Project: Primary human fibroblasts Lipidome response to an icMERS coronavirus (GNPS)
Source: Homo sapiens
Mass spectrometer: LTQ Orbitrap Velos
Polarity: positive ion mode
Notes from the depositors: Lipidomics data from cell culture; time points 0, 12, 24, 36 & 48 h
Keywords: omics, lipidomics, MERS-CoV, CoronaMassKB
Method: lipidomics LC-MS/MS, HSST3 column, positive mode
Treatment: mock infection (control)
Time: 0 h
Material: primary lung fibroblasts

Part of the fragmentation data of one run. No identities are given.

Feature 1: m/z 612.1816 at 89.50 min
281.104 5
355.112 58
356.133 39
357.127 100
357.761 3
371.218 5
373.205 7
579.160 8
594.550 7
595.409 12

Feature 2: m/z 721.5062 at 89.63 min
549.477 26
589.561 20
595.330 52
636.512 28
647.706 25
660.805 21
661.600 69
663.602 28
677.558 17
685.574 23
702.794 39
703.711 100
704.751 55
705.651 28

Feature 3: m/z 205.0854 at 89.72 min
81.113 9
145.077 16
147.137 19
148.115 6
149.078 100
161.174 17
164.103 16
169.145 4
197.042 6

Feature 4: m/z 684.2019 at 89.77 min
132.138 14
149.044 34
221.084 31
225.042 27
239.094 19
281.050 11
285.009 23
299.061 20
341.017 49
355.069 48
359.027 100
400.984 10
429.087 19
552.606 77

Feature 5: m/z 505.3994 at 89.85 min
267.154 10
281.241 13
283.124 20
417.243 10
443.483 11
445.371 41
446.307 16
447.400 26
461.478 11
469.545 18
470.516 11
473.517 9
487.448 100
488.237 28

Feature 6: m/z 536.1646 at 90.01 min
149.044 43
167.055 13
221.083 10
223.063 10
239.094 7
281.050 59
299.061 100
341.017 9
344.975 14
359.027 15
415.035 56
417.855 9
476.868 20
503.105 10

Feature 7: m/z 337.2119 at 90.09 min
179.111 6
195.149 9
219.181 10
238.284 5
248.282 5
249.286 10
263.268 7
277.199 19
279.222 8
295.282 11
301.249 18
305.290 5
319.362 100
320.330 13
